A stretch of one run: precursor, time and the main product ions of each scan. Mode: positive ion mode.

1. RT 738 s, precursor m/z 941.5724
226.9517 999
238.1201 194
239.2240 198
253.1032 218
277.1800 206
307.0826 222
362.9284 332
430.9174 384
566.8936 243
634.8817 275
685.3640 433
687.3998 263
831.5864 202
939.5970 214

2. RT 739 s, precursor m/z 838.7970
158.9632 313
226.9518 999
294.9417 272
362.9280 272
363.9256 146
430.9138 154
431.9182 112
498.9097 116
534.9616 101
566.8905 249
634.8808 109
702.8698 386
771.8796 103
802.1019 120

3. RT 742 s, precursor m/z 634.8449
158.9994 165
227.0030 666
228.0046 62
295.0058 179
363.0099 850
364.0132 105
431.0127 999
432.0213 138
499.0139 193
567.0226 192
587.5723 64
598.5226 65
631.6331 441
632.6338 383

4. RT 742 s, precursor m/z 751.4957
188.0996 249
227.0021 287
275.2314 249
427.3174 325
495.4155 335
496.4048 578
497.4136 330
538.5599 249
709.5353 999
710.5479 631
711.5460 612
712.5390 621
748.0131 612
749.6696 440

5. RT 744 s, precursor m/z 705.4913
158.9632 328
226.9516 999
279.1627 138
362.9267 492
430.9145 826
437.2856 485
438.2861 187
498.8987 515
547.3970 173
551.3328 136
566.8832 417
702.8588 138
703.5083 141
703.5749 249

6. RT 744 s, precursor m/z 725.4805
95.9205 76
146.1227 71
188.0548 74
226.9541 108
419.4267 74
430.9260 102
469.2734 112
497.3008 114
592.8207 70
685.4333 999
686.4408 421
687.4410 122
704.4485 79
721.4780 112

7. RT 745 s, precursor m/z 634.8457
158.9649 196
226.9522 759
294.9417 122
320.2216 74
362.9268 745
430.9153 999
431.9134 87
432.9287 76
482.5275 93
498.9024 282
499.9173 80
510.5348 90
631.4909 380
632.4934 235

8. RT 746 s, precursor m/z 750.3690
226.9529 71
362.9250 34
427.2214 29
430.9113 27
495.3031 32
695.3478 45
709.3793 999
710.3837 451
711.3784 532
712.3788 258
713.3848 51
713.3994 56
746.8495 32
747.8453 29

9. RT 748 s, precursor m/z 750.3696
188.0555 41
226.9511 49
685.4439 24
693.3497 41
694.3502 27
695.3500 41
696.3337 31
709.3796 999
710.3818 359
711.3809 484
712.3814 190
713.3826 31
746.8512 27
747.8672 23

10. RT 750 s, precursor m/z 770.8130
158.9636 236
226.9508 999
235.1346 93
362.9253 268
365.1444 97
430.9115 529
473.0641 148
498.9016 425
500.9073 109
522.6075 125
566.8857 211
567.8945 114
634.8695 257
702.8663 116

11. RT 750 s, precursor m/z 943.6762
148.9255 222
226.9523 999
227.9570 429
301.2125 226
336.9249 271
430.9148 475
453.4695 222
634.8617 276
702.8605 226
721.3117 203
770.8596 348
831.5895 307
887.7955 213
941.6107 696

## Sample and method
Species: Cyanobacteria
MS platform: maXis
Preparation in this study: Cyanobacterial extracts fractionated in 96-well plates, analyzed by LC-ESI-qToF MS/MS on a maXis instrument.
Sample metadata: method: LC-ESI-qToF MS/MS, maXis
Dataset: Cyanobacteria
